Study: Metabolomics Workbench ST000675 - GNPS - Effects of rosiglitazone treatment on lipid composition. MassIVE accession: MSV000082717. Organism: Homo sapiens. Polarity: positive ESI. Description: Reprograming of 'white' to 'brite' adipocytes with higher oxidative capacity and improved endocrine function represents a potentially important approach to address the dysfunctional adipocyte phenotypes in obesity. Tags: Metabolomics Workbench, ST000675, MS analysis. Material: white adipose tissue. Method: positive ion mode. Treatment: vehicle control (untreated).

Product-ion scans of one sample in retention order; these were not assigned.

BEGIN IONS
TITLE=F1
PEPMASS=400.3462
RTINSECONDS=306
400.344 100
88.114 41
296.280 7
271.158 7
137.057 5
121.062 4
341.103 2
129.059 1
END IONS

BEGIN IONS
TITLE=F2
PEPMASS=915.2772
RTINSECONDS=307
915.279 100
309.279 86
909.271 48
310.275 14
177.105 5
END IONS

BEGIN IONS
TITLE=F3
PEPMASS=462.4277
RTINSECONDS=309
341.017 100
462.429 88
445.108 66
445.125 53
444.375 47
427.398 33
445.361 24
429.083 24
444.392 20
427.376 20
133.096 18
427.348 15
409.383 15
379.186 14
324.979 13
313.273 13
109.104 11
399.372 11
379.207 11
379.243 11
203.105 10
165.089 9
285.257 9
159.120 9
231.140 8
81.074 8
445.292 8
95.087 7
END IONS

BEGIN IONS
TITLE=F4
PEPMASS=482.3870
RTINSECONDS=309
424.344 100
424.328 84
465.425 78
465.374 76
283.171 54
441.297 28
420.050 18
59.062 3
END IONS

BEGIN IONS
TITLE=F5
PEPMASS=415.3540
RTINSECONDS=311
415.356 100
151.076 64
205.122 48
119.091 27
163.073 21
89.120 20
88.114 18
191.105 17
355.110 16
177.093 6
END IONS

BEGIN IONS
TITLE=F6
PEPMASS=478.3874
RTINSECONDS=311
88.112 100
478.382 77
433.342 20
337.274 4
281.056 4
END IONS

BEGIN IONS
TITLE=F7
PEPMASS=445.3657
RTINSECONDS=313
445.365 100
427.351 15
417.373 14
139.078 12
403.359 8
277.217 8
385.354 7
137.055 6
307.304 5
263.156 5
399.351 4
385.337 4
175.116 3
203.147 3
111.086 2
81.075 2
289.278 2
289.297 2
207.134 1
END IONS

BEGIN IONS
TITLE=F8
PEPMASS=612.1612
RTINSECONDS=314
281.050 100
355.069 83
297.082 46
612.154 36
595.137 35
207.035 27
223.061 20
299.061 17
373.085 10
267.002 6
355.092 3
END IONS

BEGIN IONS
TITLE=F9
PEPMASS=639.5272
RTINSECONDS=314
622.316 100
510.190 17
566.249 12
509.178 8
639.519 5
336.181 4
279.110 2
454.130 2
END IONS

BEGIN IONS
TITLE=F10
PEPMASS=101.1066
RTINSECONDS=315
101.110 100
59.066 25
60.048 10
55.063 5
84.086 4
56.064 3
84.092 2
END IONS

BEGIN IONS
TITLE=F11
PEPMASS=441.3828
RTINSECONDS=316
383.315 100
441.389 52
161.125 12
321.215 8
59.063 7
END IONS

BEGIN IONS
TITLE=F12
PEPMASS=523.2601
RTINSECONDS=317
523.257 100
159.080 34
107.050 15
147.079 9
131.084 6
131.049 5
141.072 5
215.084 5
117.069 4
145.063 4
144.061 4
159.024 2
END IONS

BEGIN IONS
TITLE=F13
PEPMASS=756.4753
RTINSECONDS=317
756.473 100
207.998 13
184.070 7
549.493 6
694.218 4
309.282 3
549.475 2
185.075 2
715.397 1
120.971 1
END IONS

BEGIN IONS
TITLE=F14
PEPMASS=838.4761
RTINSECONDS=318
838.486 100
431.359 28
385.278 20
339.291 12
821.523 10
803.513 8
778.451 3
END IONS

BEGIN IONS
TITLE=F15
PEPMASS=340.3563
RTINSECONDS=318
340.359 100
323.214 23
88.115 6
171.069 4
135.110 2
197.126 2
102.094 2
END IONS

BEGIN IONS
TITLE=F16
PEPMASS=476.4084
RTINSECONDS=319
431.351 100
167.068 12
476.413 10
207.100 4
413.345 4
151.076 3
END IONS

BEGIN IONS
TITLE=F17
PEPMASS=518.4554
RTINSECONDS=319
518.455 100
88.114 25
431.363 8
431.349 8
END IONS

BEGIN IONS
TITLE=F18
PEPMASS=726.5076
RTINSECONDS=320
726.510 100
543.436 15
667.429 11
74.102 3
521.445 3
146.983 1
543.402 1
END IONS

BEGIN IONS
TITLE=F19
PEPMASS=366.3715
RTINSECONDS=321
279.090 100
366.374 49
88.114 33
201.049 9
349.352 9
223.093 7
223.110 7
102.095 5
126.128 3
84.082 3
84.091 3
331.332 3
END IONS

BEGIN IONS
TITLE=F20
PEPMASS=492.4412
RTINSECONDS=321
492.437 100
429.370 95
475.290 27
363.171 15
307.109 11
165.091 10
419.218 8
397.063 6
102.128 5
289.171 4
447.357 3
END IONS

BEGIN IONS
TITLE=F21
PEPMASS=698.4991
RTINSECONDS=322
698.495 100
653.424 24
653.474 15
119.085 12
385.289 8
519.365 5
638.142 3
533.355 3
295.095 3
515.383 3
135.082 2
END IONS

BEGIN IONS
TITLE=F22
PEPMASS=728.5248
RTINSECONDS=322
728.515 100
184.072 26
END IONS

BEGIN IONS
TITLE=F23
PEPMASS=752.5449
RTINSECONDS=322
693.440 100
569.449 79
547.473 37
146.982 13
653.415 7
439.225 5
309.276 3
END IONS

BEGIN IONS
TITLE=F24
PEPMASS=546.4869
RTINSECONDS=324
546.493 100
100.113 99
83.090 13
486.351 7
END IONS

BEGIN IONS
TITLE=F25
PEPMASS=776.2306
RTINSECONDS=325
776.228 100
371.100 41
355.069 39
445.122 22
429.090 22
281.049 18
341.015 16
503.105 15
741.191 13
267.001 7
297.081 5
223.063 5
519.139 3
207.030 2
415.034 2
221.086 2
326.968 2
315.089 1
389.118 1
415.017 1
147.064 1
730.530 1
389.106 1
221.075 1
END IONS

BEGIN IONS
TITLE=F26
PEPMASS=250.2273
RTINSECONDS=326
250.225 100
208.182 82
166.135 56
124.086 42
83.061 4
END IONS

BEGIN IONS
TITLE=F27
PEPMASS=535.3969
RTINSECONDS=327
535.398 100
207.139 53
235.132 32
88.114 12
253.142 12
398.040 8
363.195 8
137.093 4
165.129 3
END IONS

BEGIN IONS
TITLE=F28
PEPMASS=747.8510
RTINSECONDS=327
184.071 100
309.275 71
689.569 64
747.846 55
729.593 22
309.286 14
742.186 11
133.090 6
END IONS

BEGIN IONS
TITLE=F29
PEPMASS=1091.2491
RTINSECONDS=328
1091.244 100
309.277 18
1082.751 5
310.281 4
1082.684 3
564.352 2
1082.194 2
133.085 1
89.060 1
696.527 1
375.191 1
353.302 1
END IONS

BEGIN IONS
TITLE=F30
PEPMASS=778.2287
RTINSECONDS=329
778.229 100
743.191 16
355.071 15
371.100 14
357.068 14
373.097 12
447.118 10
431.086 9
281.050 8
356.071 8
372.101 7
505.108 7
341.020 7
429.087 6
445.118 5
446.120 5
503.107 5
430.092 4
282.054 4
342.014 4
521.135 4
283.050 4
343.014 4
223.062 3
266.997 3
297.085 3
504.105 2
299.079 2
END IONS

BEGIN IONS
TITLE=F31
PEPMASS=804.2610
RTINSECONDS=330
804.266 100
184.073 21
219.176 19
220.177 19
717.448 11
787.542 9
717.414 9
221.184 8
619.531 8
795.563 6
413.253 5
461.197 4
752.519 4
310.282 3
743.457 3
204.144 3
371.095 2
575.503 2
796.033 2
795.583 2
445.116 2
786.504 2
760.087 2
745.478 2
742.017 2
185.076 2
730.523 2
309.289 2
END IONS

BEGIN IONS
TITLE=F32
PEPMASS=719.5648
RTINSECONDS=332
719.568 100
184.072 30
309.278 12
310.285 6
713.832 4
713.482 3
604.543 1
415.260 1
717.262 1
713.148 1
311.288 1
133.086 1
265.249 1
125.007 1
713.802 1
701.562 1
END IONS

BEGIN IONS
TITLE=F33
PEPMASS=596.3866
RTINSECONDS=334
596.383 100
551.336 60
439.201 37
495.260 33
551.311 11
383.142 6
147.029 5
551.363 5
495.293 4
END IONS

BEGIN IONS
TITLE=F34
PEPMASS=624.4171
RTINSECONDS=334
589.481 100
624.421 54
337.280 28
473.356 18
607.455 17
327.259 15
607.483 9
311.264 8
589.510 6
337.259 4
607.511 3
74.102 2
END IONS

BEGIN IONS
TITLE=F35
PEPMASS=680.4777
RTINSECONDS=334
635.368 100
680.468 96
59.063 84
283.260 31
607.410 15
END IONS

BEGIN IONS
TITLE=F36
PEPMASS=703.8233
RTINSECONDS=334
184.073 100
309.287 34
703.818 32
698.156 13
685.634 7
125.000 5
60.086 3
698.174 2
309.266 2
END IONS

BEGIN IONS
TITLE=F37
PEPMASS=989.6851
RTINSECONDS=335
989.691 100
981.168 19
309.277 19
283.264 16
353.295 2
981.216 2
807.500 2
807.528 2
177.117 2
219.166 1
310.269 1
END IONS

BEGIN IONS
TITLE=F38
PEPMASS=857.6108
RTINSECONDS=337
857.616 100
756.556 14
74.099 6
429.373 4
309.276 3
756.590 3
603.265 3
310.278 2
577.249 2
547.348 2
219.178 2
END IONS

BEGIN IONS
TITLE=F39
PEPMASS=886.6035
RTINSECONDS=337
886.610 100
103.088 9
626.518 6
826.526 5
100.109 2
END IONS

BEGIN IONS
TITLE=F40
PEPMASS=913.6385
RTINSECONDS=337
307.251 100
309.278 38
END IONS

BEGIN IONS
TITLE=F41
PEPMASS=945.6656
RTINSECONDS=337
945.662 100
937.151 14
309.277 12
283.263 12
177.116 2
133.088 2
937.124 1
419.226 1
END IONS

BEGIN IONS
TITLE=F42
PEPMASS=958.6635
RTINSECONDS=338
958.665 100
309.279 16
950.153 11
898.472 2
133.085 2
221.138 1
133.092 1
89.060 1
END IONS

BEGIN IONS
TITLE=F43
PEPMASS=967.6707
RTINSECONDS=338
967.668 100
309.280 13
283.264 11
959.152 6
905.475 3
375.202 3
806.531 2
626.473 2
959.183 2
459.279 1
547.419 1
284.272 1
133.092 1
221.129 1
415.345 1
END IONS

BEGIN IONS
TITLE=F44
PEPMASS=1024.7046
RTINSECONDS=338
1024.703 100
1006.669 14
309.281 11
520.505 10
1016.186 7
844.613 3
264.266 2
700.571 2
538.503 2
538.530 2
862.615 1
862.655 1
696.439 1
682.582 1
END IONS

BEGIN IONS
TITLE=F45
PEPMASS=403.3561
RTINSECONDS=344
403.354 100
386.348 37
137.059 18
97.102 2
71.087 2
129.018 2
109.070 2
END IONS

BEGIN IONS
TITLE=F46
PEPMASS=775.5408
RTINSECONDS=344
339.286 100
775.550 78
590.526 58
590.493 10
265.256 9
184.070 8
731.553 8
391.281 6
337.280 3
END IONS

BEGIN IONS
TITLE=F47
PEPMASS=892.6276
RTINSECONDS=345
892.626 100
309.278 27
884.114 13
615.531 13
614.509 3
614.535 2
389.306 2
177.112 1
727.436 1
725.576 1
283.183 1
419.233 1
857.625 1
726.544 1
133.085 1
221.133 1
89.062 1
307.251 1
END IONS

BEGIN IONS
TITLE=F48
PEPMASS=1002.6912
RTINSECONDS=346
1002.688 100
309.276 19
994.182 11
696.511 2
994.136 1
956.639 1
133.090 1
243.123 1
157.080 1
END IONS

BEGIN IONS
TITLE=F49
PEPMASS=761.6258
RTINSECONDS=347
703.573 100
184.072 26
576.505 24
761.616 15
575.500 3
END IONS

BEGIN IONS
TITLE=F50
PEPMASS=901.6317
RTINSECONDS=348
901.631 100
893.114 16
309.279 15
283.264 10
729.528 4
310.284 2
375.204 2
335.299 1
177.111 1
706.551 1
133.083 1
END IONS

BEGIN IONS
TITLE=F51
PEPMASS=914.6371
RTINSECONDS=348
914.642 100
309.280 28
906.127 13
771.519 1
287.147 1
911.701 1
353.313 1
856.577 1
441.359 1
133.085 1
239.147 1
897.581 1
884.113 1
419.235 1
726.565 1
177.118 1
END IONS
